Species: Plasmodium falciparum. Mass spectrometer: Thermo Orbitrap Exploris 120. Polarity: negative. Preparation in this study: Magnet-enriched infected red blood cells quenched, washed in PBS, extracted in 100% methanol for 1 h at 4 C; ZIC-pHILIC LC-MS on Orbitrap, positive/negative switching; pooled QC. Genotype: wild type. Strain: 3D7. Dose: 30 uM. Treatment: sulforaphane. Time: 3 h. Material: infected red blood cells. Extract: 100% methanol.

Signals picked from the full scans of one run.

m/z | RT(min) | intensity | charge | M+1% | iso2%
515.831 | 13.63 | 8.3e4 | - | - | -
776.720 | 13.63 | 7.1e4 | - | - | -
230.530 | 13.63 | 6.9e4 | - | - | -
458.826 | 13.64 | 1.4e5 | - | - | -
597.794 | 13.64 | 1.3e5 | - | - | -
683.763 | 13.64 | 9.7e4 | - | - | -
384.876 | 13.64 | 9.1e4 | - | - | -
650.776 | 13.64 | 8.5e4 | - | - | -
568.813 | 13.64 | 6.9e4 | - | - | -
278.188 | 13.66 | 7.9e4 | - | - | -
417.862 | 13.66 | 6.9e4 | - | - | -
304.901 | 13.67 | 1.6e5 | - | - | -
577.798 | 13.67 | 1.4e5 | - | - | -
544.812 | 13.67 | 1.2e5 | - | - | -
860.699 | 13.67 | 8.9e4 | - | - | -
548.817 | 13.67 | 7.9e4 | - | - | -
373.885 | 13.67 | 7.9e4 | - | - | -
564.791 | 13.69 | 1.6e5 | - | - | -
471.833 | 13.69 | 1.5e5 | - | - | -
476.837 | 13.69 | 8.0e4 | - | - | -
712.742 | 13.69 | 7.1e4 | - | - | -
659.762 | 13.69 | 7.0e4 | - | - | -
606.778 | 13.69 | 6.8e4 | - | - | -
604.070 | 13.70 | 2.7e5 | 1 | 18 | -
418.851 | 13.70 | 1.8e5 | - | - | -
332.883 | 13.70 | 1.4e5 | - | - | -
312.887 | 13.70 | 1.2e5 | - | - | -
524.815 | 13.70 | 6.9e4 | - | - | -
370.872 | 13.72 | 2.3e5 | - | - | -
385.865 | 13.72 | 2.0e5 | - | - | -
305.216 | 13.72 | 1.6e5 | - | - | -
365.869 | 13.72 | 1.4e5 | - | - | -
438.847 | 13.72 | 9.6e4 | - | - | -
409.867 | 13.72 | 7.9e4 | - | - | -
648.763 | 13.73 | 9.5e4 | - | - | -
447.830 | 13.73 | 9.3e4 | - | - | -
336.889 | 13.73 | 6.8e4 | - | - | -
96.960 | 13.75 | 4.0e5 | - | - | -
341.866 | 13.75 | 8.4e4 | - | - | -
172.958 | 13.76 | 3.9e5 | - | - | -
542.798 | 13.76 | 1.6e5 | - | - | -
414.844 | 13.76 | 9.7e4 | - | - | -
436.835 | 13.78 | 2.6e5 | - | - | -
330.871 | 13.78 | 2.2e5 | - | - | -
476.827 | 13.78 | 1.1e5 | - | - | -
456.832 | 13.78 | 6.7e4 | - | - | -
370.863 | 13.80 | 2.1e5 | - | - | -
422.087 | 13.80 | 1.1e5 | 1 | 18 | -
416.842 | 13.80 | 7.0e4 | - | - | -
129.019 | 13.81 | 1.6e5 | - | - | -
173.009 | 13.83 | 3.5e5 | - | - | -
350.870 | 13.83 | 7.3e4 | - | - | -
195.906 | 13.84 | 6.8e5 | - | - | -
118.918 | 13.84 | 3.3e5 | - | - | -
272.883 | 13.84 | 3.1e5 | - | - | -
117.929 | 13.84 | 2.9e5 | - | - | -
192.911 | 13.84 | 2.0e5 | - | - | -
143.915 | 13.84 | 1.6e5 | - | - | -
134.895 | 13.84 | 1.2e5 | - | - | -
114.934 | 13.84 | 1.1e5 | - | - | -
196.903 | 13.84 | 8.2e4 | - | - | -
406.839 | 13.84 | 7.2e4 | - | - | -
264.899 | 13.87 | 3.1e5 | - | - | -
88.988 | 13.87 | 2.2e5 | - | - | -
300.875 | 13.87 | 1.0e5 | - | - | -
224.906 | 13.89 | 4.0e5 | - | - | -
121.041 | 13.89 | 1.7e5 | - | - | -
366.837 | 13.89 | 8.1e4 | - | - | -
406.830 | 13.89 | 7.5e4 | - | - | -
238.901 | 13.90 | 1.1e5 | - | - | -
300.866 | 13.90 | 9.1e4 | - | - | -
260.883 | 13.92 | 1.1e5 | - | - | -
380.832 | 13.92 | 7.3e4 | - | - | -
336.868 | 13.92 | 6.8e4 | - | - | -
118.942 | 13.93 | 2.7e5 | - | - | -
158.934 | 13.93 | 2.0e5 | - | - | -
175.025 | 13.93 | 1.6e5 | - | - | -
238.891 | 13.93 | 1.5e5 | - | - | -
216.919 | 13.93 | 7.7e4 | - | - | -
216.909 | 13.95 | 2.7e5 | - | - | -
260.873 | 13.95 | 2.1e5 | - | - | -
549.296 | 13.95 | 1.1e5 | 1 | 30 | -
516.331 | 13.96 | 2.5e5 | - | - | -
757.552 | 13.96 | 1.2e5 | 1 | 33 | -
149.009 | 13.96 | 9.2e4 | - | - | -
194.927 | 13.96 | 7.8e4 | - | - | -
336.859 | 13.96 | 7.7e4 | - | - | -
131.035 | 13.96 | 7.5e4 | - | - | -
743.537 | 13.98 | 2.6e5 | 1 | 39 | 11
240.880 | 13.98 | 1.2e5 | - | - | -
547.317 | 13.98 | 6.9e4 | - | - | -
165.019 | 13.99 | 4.5e5 | 1 | 8 | -
729.521 | 13.99 | 3.8e5 | 1 | 39 | 11
115.004 | 13.99 | 2.4e5 | - | - | -
280.873 | 13.99 | 1.1e5 | - | - | -
173.045 | 13.99 | 6.8e4 | - | - | -
121.041 | 14.03 | 1.9e5 | - | - | -
310.878 | 14.03 | 1.1e5 | - | - | -
244.906 | 14.04 | 2.3e5 | - | - | -
174.908 | 14.04 | 8.9e4 | - | - | -
714.478 | 14.04 | 7.0e4 | - | - | -
740.499 | 14.06 | 3.4e5 | 1 | 35 | 12
204.913 | 14.06 | 2.4e5 | - | - | -
326.852 | 14.06 | 1.6e5 | - | - | -
166.984 | 14.06 | 1.5e5 | - | - | -
240.890 | 14.06 | 1.1e5 | - | - | -
178.934 | 14.06 | 9.8e4 | - | - | -
448.790 | 14.07 | 7.9e4 | - | - | -
366.844 | 14.07 | 7.8e4 | - | - | -
531.255 | 14.07 | 7.2e4 | - | - | -
533.253 | 14.09 | 7.0e4 | - | - | -
260.880 | 14.10 | 3.2e5 | - | - | -
713.474 | 14.10 | 1.6e5 | - | - | -
182.931 | 14.10 | 7.1e4 | - | - | -
296.856 | 14.10 | 6.9e4 | - | - | -
138.941 | 14.12 | 1.8e5 | - | - | -
382.818 | 14.12 | 9.0e4 | - | - | -
464.764 | 14.12 | 8.7e4 | - | - | -
320.978 | 14.12 | 6.6e4 | - | - | -
342.825 | 14.13 | 2.4e5 | - | - | -
121.041 | 14.13 | 1.9e5 | - | - | -
222.885 | 14.13 | 7.1e4 | - | - | -
154.062 | 14.13 | 6.7e4 | - | - | -
220.887 | 14.15 | 5.4e5 | - | - | -
398.792 | 14.15 | 1.4e5 | - | - | -
480.738 | 14.15 | 1.3e5 | - | - | -
256.864 | 14.15 | 1.1e5 | - | - | -
312.830 | 14.15 | 7.6e4 | - | - | -
276.854 | 14.18 | 4.7e5 | - | - | -
139.975 | 14.18 | 3.1e5 | - | - | -
272.838 | 14.18 | 1.3e5 | - | - | -
278.852 | 14.18 | 8.7e4 | - | - | -
358.799 | 14.19 | 3.9e5 | - | - | -
414.766 | 14.19 | 2.3e5 | - | - | -
360.797 | 14.19 | 1.1e5 | - | - | -
458.756 | 14.19 | 9.1e4 | - | - | -
451.308 | 14.21 | 7.5e4 | - | - | -
596.669 | 14.22 | 1.1e5 | - | - | -
498.710 | 14.22 | 9.8e4 | - | - | -
416.764 | 14.22 | 9.7e4 | - | - | -
496.712 | 14.24 | 2.4e5 | - | - | -
634.624 | 14.25 | 9.1e4 | - | - | -
696.624 | 14.32 | 6.8e4 | - | - | -
399.250 | 14.36 | 9.9e4 | - | - | -
662.619 | 14.36 | 7.9e4 | - | - | -
376.771 | 14.39 | 4.9e5 | - | - | -
165.041 | 14.39 | 2.1e5 | - | - | -
118.918 | 14.39 | 1.5e5 | - | - | -
790.508 | 14.39 | 9.4e4 | - | - | -
645.640 | 14.39 | 8.2e4 | - | - | -
93.021 | 14.39 | 6.9e4 | - | - | -
378.769 | 14.39 | 6.8e4 | - | - | -
432.738 | 14.41 | 3.1e5 | - | - | -
438.772 | 14.41 | 2.2e5 | - | - | -
750.554 | 14.41 | 1.6e5 | - | - | -
75.278 | 14.41 | 1.2e5 | - | - | -
375.777 | 14.41 | 6.6e4 | - | - | -
612.642 | 14.42 | 4.2e5 | 1 | 18 | -
674.642 | 14.42 | 3.1e5 | 1 | 36 | -
652.596 | 14.42 | 1.8e5 | - | - | -
156.913 | 14.42 | 1.6e5 | - | - | -
694.619 | 14.42 | 1.3e5 | - | - | -
575.685 | 14.42 | 1.3e5 | - | - | -
298.861 | 14.42 | 1.2e5 | - | - | -
774.598 | 14.42 | 1.1e5 | - | - | -
775.598 | 14.42 | 8.9e4 | - | - | -
514.683 | 14.44 | 3.8e5 | - | - | -
514.334 | 14.44 | 3.5e5 | - | - | -
650.598 | 14.44 | 2.7e5 | - | - | -
850.510 | 14.44 | 1.2e5 | - | - | -
788.510 | 14.44 | 1.1e5 | - | - | -
926.421 | 14.44 | 1.0e5 | - | - | -
928.420 | 14.44 | 8.7e4 | - | - | -
836.599 | 14.44 | 7.1e4 | - | - | -
594.663 | 14.45 | 1.4e5 | - | - | -
593.663 | 14.45 | 9.5e4 | - | - | -
732.575 | 14.45 | 6.8e4 | - | - | -
724.620 | 14.45 | 6.7e4 | - | - | -
430.740 | 14.47 | 7.0e5 | 1 | 5 | -
474.730 | 14.47 | 4.7e5 | - | - | -
536.730 | 14.47 | 2.7e5 | - | - | -
74.968 | 14.47 | 1.8e5 | - | - | -
812.554 | 14.47 | 1.4e5 | 1 | 69 | -
713.597 | 14.47 | 1.2e5 | - | - | -
119.002 | 14.47 | 1.1e5 | - | - | -
524.707 | 14.47 | 9.7e4 | - | - | -
914.509 | 14.47 | 8.8e4 | - | - | -
782.553 | 14.47 | 8.1e4 | 1 | 68 | -
570.650 | 14.47 | 7.8e4 | - | - | -
1026.378 | 14.47 | 7.6e4 | - | - | -
695.618 | 14.47 | 7.6e4 | - | - | -
950.468 | 14.47 | 6.6e4 | - | - | -
614.640 | 14.48 | 2.5e5 | - | - | -
636.686 | 14.48 | 1.8e5 | 1 | 13 | -
576.684 | 14.48 | 1.8e5 | - | - | -
643.641 | 14.48 | 1.2e5 | - | - | -
625.663 | 14.48 | 1.2e5 | - | - | -
693.619 | 14.48 | 1.0e5 | - | - | -
874.555 | 14.48 | 7.6e4 | - | - | -
762.575 | 14.48 | 7.0e4 | - | - | -
